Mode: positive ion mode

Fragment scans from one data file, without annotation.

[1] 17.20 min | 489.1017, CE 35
{"peaks": {"300.8347": 15, "312.1968": 12, "313.0687": 7, "313.1051": 15, "313.1312": 5, "313.1621": 84, "314.1382": 8, "314.1650": 6, "318.8456": 9, "331.1424": 6, "369.1521": 100, "370.1551": 13, "391.1336": 12, "400.0821": 7, "473.2587": 8}}

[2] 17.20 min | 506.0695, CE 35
{"peaks": {"293.0684": 7, "311.0566": 8, "311.0795": 14, "373.0295": 20, "381.1042": 7, "392.0440": 5, "399.0823": 15, "399.1155": 5, "409.0176": 7, "409.0526": 12, "425.0787": 6, "425.1155": 11, "426.0912": 9, "426.1281": 16, "442.0847": 100, "443.1270": 5, "444.1395": 4, "460.0937": 6, "460.1359": 10}}

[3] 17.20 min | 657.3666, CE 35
{"peaks": {"657.2738": 100}}

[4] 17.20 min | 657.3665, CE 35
{"peaks": {"639.1646": 100}}

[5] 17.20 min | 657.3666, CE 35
{"peaks": {"273.9429": 9, "274.0809": 14, "274.1000": 65, "275.2670": 10, "343.0121": 9, "366.1517": 60, "403.8784": 9, "423.1771": 10, "444.1846": 9, "445.0489": 44, "445.1555": 57, "451.0863": 9, "452.1860": 11, "463.0530": 12, "477.9127": 9, "481.2353": 43, "481.2755": 55, "489.9958": 9, "524.1430": 17, "542.9636": 76, "543.0172": 100, "560.0459": 13, "560.1003": 12, "578.0484": 15, "591.4600": 10, "615.8237": 9, "639.3597": 13, "639.4241": 15}}

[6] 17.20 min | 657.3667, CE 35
{"peaks": {"576.9548": 100}}

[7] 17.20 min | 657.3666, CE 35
{"peaks": {"578.0421": 100}}

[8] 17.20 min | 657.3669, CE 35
{"peaks": {"274.0984": 39, "366.1515": 56, "442.1794": 58, "445.0498": 59, "481.2759": 61, "524.0944": 54, "524.1443": 77, "543.0176": 89, "560.0452": 74, "560.1014": 100, "639.2449": 20, "639.3097": 86}}

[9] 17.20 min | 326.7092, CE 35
{"peaks": {"318.2389": 100}}

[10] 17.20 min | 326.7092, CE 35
{"peaks": {"318.2894": 100}}

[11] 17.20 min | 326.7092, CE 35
{"peaks": {"318.1821": 100, "318.6835": 28}}

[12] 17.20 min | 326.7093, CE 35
{"peaks": {"318.2271": 100}}

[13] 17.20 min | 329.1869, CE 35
{"peaks": {"89.0606": 6, "133.0878": 86, "134.0913": 6, "144.0791": 38, "166.0929": 50, "173.0817": 10, "177.1156": 41, "188.1069": 100, "210.1081": 10, "210.1210": 23, "217.1098": 5, "221.1298": 9, "221.1435": 20, "232.1200": 9, "254.1320": 10, "254.1490": 22, "265.1716": 7, "276.1634": 6, "282.1780": 9, "283.1823": 7, "285.1488": 10, "285.1691": 20, "307.1603": 23, "307.1830": 44, "307.6848": 12, "309.2001": 8, "319.6861": 7, "319.7105": 13}}

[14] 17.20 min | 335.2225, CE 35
{"peaks": {"308.0336": 6, "318.2060": 6, "318.6837": 7, "318.7075": 12, "319.2088": 6, "326.6945": 56, "326.7196": 100}}

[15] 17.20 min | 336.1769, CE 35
{"peaks": {"103.0391": 10, "133.0860": 11, "166.0901": 14, "187.0951": 13, "188.1032": 34, "195.0929": 19, "209.1084": 17, "210.1164": 33, "217.1060": 21, "231.1216": 31, "232.1294": 63, "239.1190": 26, "253.1347": 16, "254.1424": 16, "275.1478": 27, "276.0208": 12, "276.1558": 15, "278.0598": 14, "285.1611": 14, "313.1740": 71, "313.6755": 16, "315.1565": 100, "318.0550": 15, "318.1964": 16, "318.6976": 16, "319.1521": 22, "326.7094": 86, "327.2112": 40}}

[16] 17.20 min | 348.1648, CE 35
{"peaks": {"132.0460": 25, "204.0671": 34, "228.0878": 7, "229.0366": 6, "233.0738": 25, "251.1090": 6, "252.9080": 6, "253.0422": 6, "277.0862": 6, "277.1018": 29, "303.0306": 8, "303.0522": 29, "306.9286": 9, "306.9637": 24, "321.0407": 39, "321.0643": 61, "321.8068": 6, "324.9762": 13, "326.1328": 47, "326.1572": 100, "330.0842": 27, "330.1455": 7, "331.0491": 43, "335.9830": 6, "338.6879": 10, "339.0744": 31, "340.1646": 7, "341.0429": 6}}

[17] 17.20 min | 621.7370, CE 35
{"peaks": {"186.0749": 7, "204.0865": 26, "271.0602": 7, "366.1396": 30, "428.2503": 12, "446.3109": 100, "447.0926": 7, "491.2735": 8, "520.2841": 11, "548.7092": 16, "548.9108": 19, "549.1128": 14, "567.9948": 38, "568.3298": 32, "568.6647": 23, "587.0027": 22, "587.3369": 22, "587.6721": 9, "589.3261": 39, "589.5279": 73, "589.7281": 58, "589.9268": 36, "590.1279": 24, "598.8098": 11, "605.3370": 44}}

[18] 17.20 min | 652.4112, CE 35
{"peaks": {"591.3854": 4, "635.4146": 100, "635.4666": 6}}

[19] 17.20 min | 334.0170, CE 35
{"peaks": {"203.0383": 4, "269.9818": 4, "292.9779": 53, "293.0161": 4, "293.9800": 5, "294.0020": 9, "306.0993": 4, "306.1216": 8, "310.9729": 5, "311.0104": 100, "311.8655": 4, "311.9900": 4, "312.0137": 8, "316.0829": 6, "316.1060": 12, "328.9966": 5, "329.0219": 8}}

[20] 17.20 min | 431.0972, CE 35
{"peaks": {"255.0547": 100, "256.0752": 22, "352.0390": 5}}

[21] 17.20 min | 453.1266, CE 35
{"peaks": {"277.0634": 100}}

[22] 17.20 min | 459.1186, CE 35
{"peaks": {"162.1124": 13, "253.0761": 26, "254.0706": 14, "282.1096": 4, "283.0934": 16, "283.1518": 13, "283.2379": 5, "284.0701": 8, "297.0788": 5, "300.0656": 4, "310.0863": 39, "363.1441": 9, "381.1543": 12, "382.0722": 8, "400.0813": 100, "401.0869": 19, "401.1363": 4, "403.1281": 10, "441.1088": 11, "441.3207": 4, "442.1003": 4}}

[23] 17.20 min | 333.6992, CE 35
{"peaks": {"221.1384": 13, "265.1647": 4, "275.1103": 7, "279.0903": 7, "289.1659": 4, "301.0721": 5, "310.6961": 7, "311.0012": 5, "315.1955": 9, "325.1857": 100, "325.6874": 15}}

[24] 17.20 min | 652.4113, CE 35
{"peaks": {"635.4147": 100, "635.4666": 6}}

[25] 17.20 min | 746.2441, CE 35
{"peaks": {"284.0701": 13, "285.0779": 5, "292.0754": 10, "297.0782": 8, "310.0859": 35, "320.0703": 5, "326.0808": 8, "364.1694": 25, "382.0702": 15, "383.0779": 16, "394.1797": 19, "400.0807": 100, "401.0885": 83, "402.0964": 9, "418.0916": 11, "446.0865": 6, "460.1021": 15, "486.1183": 20, "490.1130": 7, "552.2012": 21, "558.1032": 17, "558.9854": 5, "570.2129": 39, "576.1132": 87, "577.1181": 18, "710.2227": 8, "728.2337": 38, "729.2393": 10}}

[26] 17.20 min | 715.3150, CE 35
{"peaks": {"369.1519": 100, "370.1555": 10, "387.1498": 8, "505.0658": 5, "527.0477": 44, "527.1607": 5, "528.0511": 6, "539.2695": 21, "540.2725": 4, "595.1126": 17, "697.2897": 6}}

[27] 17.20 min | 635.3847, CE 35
{"peaks": {"221.1294": 52, "265.1533": 36, "265.1714": 72, "267.1872": 37, "283.1829": 54, "327.1862": 39, "327.2114": 69, "353.2283": 34, "371.2099": 48, "371.2402": 82, "397.2236": 50, "397.2573": 85, "415.2331": 51, "415.2687": 84, "441.2467": 55, "441.2859": 86, "459.2561": 46, "459.2974": 70, "485.2696": 38, "485.3149": 59, "503.2789": 43, "503.3268": 100, "529.3441": 44, "547.3561": 54, "548.3051": 37, "548.3595": 55, "592.3275": 62, "592.3886": 88}}

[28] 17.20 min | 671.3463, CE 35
{"peaks": {"613.3403": 100, "671.3462": 25}}

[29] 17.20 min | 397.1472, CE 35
{"peaks": {"221.0802": 11, "221.1148": 100, "222.1189": 7, "266.1071": 34, "271.1540": 8, "308.0909": 5, "316.1519": 5, "317.1553": 5, "333.1368": 6, "379.1380": 7, "379.1727": 5}}

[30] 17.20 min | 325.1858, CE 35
{"peaks": {"103.0388": 11, "103.0754": 15, "133.0859": 15, "147.1014": 11, "155.0990": 13, "177.1121": 31, "194.0387": 10, "199.1253": 42, "221.1384": 100, "224.0495": 14, "243.1513": 22, "261.1463": 12, "265.0231": 12, "265.1071": 11, "265.1653": 19, "267.0680": 25, "274.1701": 13, "281.1061": 36, "281.1250": 17, "283.9676": 37, "297.1012": 72, "297.1197": 11, "298.1047": 12, "301.9783": 12, "302.1065": 32, "307.0637": 22, "307.1524": 18, "308.0708": 41}}

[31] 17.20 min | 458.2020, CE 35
{"peaks": {"151.0779": 100, "152.0812": 7, "203.1104": 4, "229.1133": 6, "229.1276": 15, "247.1527": 8, "248.1261": 13, "248.1425": 30, "266.1356": 14, "266.1541": 27, "281.1791": 4, "282.1581": 9, "282.1784": 15, "283.0461": 7, "283.0646": 16, "283.0821": 34, "283.1020": 61, "283.1584": 4, "331.1642": 8, "387.1570": 6, "405.1344": 12, "405.1688": 21, "414.1248": 26, "414.1601": 39, "414.1845": 6, "423.1801": 7}}

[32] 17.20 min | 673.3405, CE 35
{"peaks": {"497.2527": 16, "605.2992": 32, "629.2681": 17, "629.3338": 100}}

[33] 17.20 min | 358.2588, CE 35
{"peaks": {"95.0864": 5, "105.0712": 7, "119.0872": 15, "133.1032": 13, "135.1188": 11, "137.0979": 5, "137.1347": 42, "144.1042": 5, "151.1506": 7, "157.0523": 10, "161.1354": 100, "162.1388": 7, "179.1366": 22, "179.1467": 100, "180.1500": 6, "197.1580": 7, "279.0269": 10, "281.1628": 35, "281.1827": 68, "318.0410": 11, "318.0646": 20, "336.0038": 43, "336.0299": 75, "336.0518": 16, "336.0759": 16, "340.1619": 6, "340.1863": 5, "341.1068": 6}}

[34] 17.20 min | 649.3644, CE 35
{"peaks": {"207.1227": 16, "221.1383": 24, "235.1175": 52, "251.1489": 15, "265.1645": 27, "279.1437": 38, "295.1749": 16, "309.1907": 37, "323.1700": 52, "339.2012": 12, "353.2166": 31, "367.1961": 35, "397.2431": 23, "411.2226": 27, "429.2330": 12, "441.2688": 16, "455.2486": 21, "473.2593": 11, "499.2740": 16, "517.2850": 16, "543.3009": 16, "547.3320": 39, "561.3116": 31, "591.3575": 15, "603.3583": 46, "605.3374": 54, "631.3532": 100, "632.3558": 20}}

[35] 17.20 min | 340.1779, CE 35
{"peaks": {"126.0925": 6, "199.0975": 6, "239.0922": 15, "260.9975": 53, "261.0151": 100, "278.0796": 18, "278.0993": 29, "280.0947": 18, "296.1103": 18, "297.1467": 17, "301.1339": 9, "316.9713": 16, "316.9925": 5, "317.1390": 8, "317.1633": 20, "317.6639": 7, "322.1511": 20, "322.1750": 29, "323.1557": 7, "324.0869": 12, "324.1101": 7, "330.6767": 28, "330.7018": 56, "331.2025": 7}}

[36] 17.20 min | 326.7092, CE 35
{"peaks": {"318.2060": 100, "318.6834": 15, "319.2085": 5}}

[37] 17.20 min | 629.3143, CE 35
{"peaks": {"453.2269": 10, "533.0044": 16, "533.0562": 25, "569.2820": 8, "569.3386": 11, "570.2850": 69, "570.3427": 100, "571.2875": 46, "571.3451": 64}}

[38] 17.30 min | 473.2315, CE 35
{"peaks": {"144.1041": 9, "146.0292": 8, "148.0991": 8, "149.0984": 17, "164.0403": 45, "167.1096": 21, "252.1208": 19, "252.1375": 42, "280.0947": 11, "296.1728": 43, "297.1545": 48, "297.1758": 100, "297.1948": 21, "298.1792": 9, "312.2029": 31, "312.2262": 57, "344.1730": 30, "344.2001": 54, "368.1655": 10, "370.0800": 6, "370.1102": 11, "411.1389": 10, "429.1129": 30, "429.1504": 48, "430.1538": 10, "445.1071": 9, "445.1465": 14, "455.2387": 8}}

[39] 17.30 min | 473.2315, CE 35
{"peaks": {"164.0405": 10, "167.1097": 5, "251.1342": 100, "252.1209": 4, "252.1377": 9, "296.1729": 21, "296.1939": 4, "297.1545": 11, "297.1759": 22, "297.1949": 5, "312.2030": 7, "312.2263": 12, "344.1731": 7, "344.2001": 12, "429.1127": 5, "429.1505": 8}}

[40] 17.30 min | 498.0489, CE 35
{"peaks": {"291.1334": 5, "310.0861": 5, "321.1679": 12, "327.1229": 5, "341.0574": 6, "341.0901": 4, "356.0915": 5, "383.0783": 6, "400.0813": 100, "401.0878": 43, "403.1262": 4, "454.0586": 8}}

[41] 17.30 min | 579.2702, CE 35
{"peaks": {"265.1300": 9, "283.1408": 10, "333.1334": 13, "333.1592": 22, "351.1433": 14, "351.1673": 17, "351.1888": 20, "368.1984": 12, "389.1927": 23, "389.2249": 38, "407.2015": 18, "407.2365": 30, "437.1487": 12, "437.1871": 20, "473.2982": 12, "474.2825": 100, "475.2416": 10, "475.2859": 15, "492.2668": 18, "492.3135": 30, "517.2418": 15, "517.2912": 24, "536.2536": 28, "536.3066": 43, "561.2275": 23, "561.2839": 37, "562.2118": 26, "562.2698": 32}}

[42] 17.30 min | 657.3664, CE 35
{"peaks": {"597.1909": 100}}

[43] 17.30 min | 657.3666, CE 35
{"peaks": {"657.2850": 100}}

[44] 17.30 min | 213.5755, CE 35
{"peaks": {"98.9774": 10, "153.0738": 14, "157.1051": 12, "166.0818": 11, "171.0852": 16, "171.1212": 9, "172.9812": 31, "181.0595": 44, "181.0697": 50, "185.1085": 31, "185.1270": 12, "185.1377": 16, "190.0328": 9, "190.9814": 10, "190.9924": 14, "191.0062": 10, "193.0565": 94, "193.0678": 100, "195.0898": 17, "195.1220": 13, "195.1323": 12, "195.1436": 14, "196.0913": 11, "196.1024": 15, "196.1276": 9, "203.0629": 11, "203.0761": 20, "211.0880": 14}}

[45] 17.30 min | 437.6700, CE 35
{"peaks": {"271.1538": 13, "271.1728": 25, "290.1264": 18, "296.0786": 100, "297.0599": 6, "297.0820": 12, "318.0378": 14, "318.0615": 25, "377.0725": 5, "377.1039": 8, "409.0178": 5}}

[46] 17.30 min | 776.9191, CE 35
{"peaks": {"366.1395": 6, "403.1273": 5, "567.9963": 29, "568.3290": 20, "568.6631": 10, "573.1307": 8, "583.1836": 5, "587.0031": 12, "587.3360": 7, "592.8112": 8, "601.1949": 28, "621.3220": 12, "621.8233": 8, "685.8872": 9, "686.1360": 6, "686.8777": 7, "703.8952": 22, "704.3971": 21, "704.8974": 9, "717.2050": 7, "736.4062": 55, "736.6563": 100, "736.9070": 99, "737.1577": 62, "737.4074": 26, "737.6568": 8, "753.4290": 7, "759.2165": 15}}

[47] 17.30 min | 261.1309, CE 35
{"peaks": {"159.1168": 6, "188.1180": 5, "201.1273": 6, "214.0437": 6, "215.0470": 9, "215.1429": 8, "216.0440": 8, "216.1014": 7, "216.1130": 20, "217.1173": 6, "219.8977": 60, "220.0177": 20, "221.0113": 14, "225.1275": 5, "233.0577": 7, "233.1060": 35, "235.1006": 19, "237.9083": 67, "238.0285": 12, "239.0213": 100, "239.0587": 7, "243.0659": 6, "243.1012": 21, "243.1141": 16, "243.1377": 33, "244.0985": 20, "245.0840": 11, "249.0169": 30}}

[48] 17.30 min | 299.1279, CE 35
{"peaks": {"183.1117": 12, "183.1221": 15, "223.1047": 20, "223.1187": 22, "225.1202": 17, "225.1347": 18, "235.1043": 14, "235.1193": 14, "237.1350": 11, "239.1202": 22, "239.1355": 22, "253.1140": 51, "253.1307": 49, "255.1295": 36, "255.1467": 35, "263.0978": 25, "263.1160": 24, "271.1233": 24, "271.1420": 23, "276.8869": 18, "276.9063": 13, "281.1076": 98, "281.1273": 93, "281.1471": 12, "281.1645": 11, "281.1824": 12, "283.1654": 97, "283.1854": 100}}

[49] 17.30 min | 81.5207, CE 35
{"peaks": {"56.9652": 24, "61.0078": 13, "70.0131": 77, "79.0174": 100}}

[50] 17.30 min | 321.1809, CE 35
{"peaks": {"126.0932": 29, "178.0897": 78, "179.0932": 5, "196.0895": 100, "197.0929": 6, "197.1045": 17, "281.0829": 11, "281.1027": 23, "299.0922": 11, "299.1139": 20, "303.1445": 4, "303.1577": 9, "303.1793": 25, "304.1624": 5}}

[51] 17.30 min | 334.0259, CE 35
{"peaks": {"185.0271": 13, "191.1105": 7, "203.0383": 12, "208.0329": 13, "237.9752": 29, "237.9905": 66, "255.9847": 43, "256.0018": 91, "270.1767": 7, "274.0131": 12, "275.1332": 11, "292.9779": 49, "292.9988": 93, "295.0147": 20, "310.9871": 52, "311.0104": 95, "312.0131": 9, "315.1139": 9, "315.1421": 29, "315.1816": 13, "315.2050": 14, "316.1063": 13, "316.1433": 15, "316.1668": 16, "317.1495": 11, "328.9964": 8, "329.0217": 11, "334.0275": 100}}
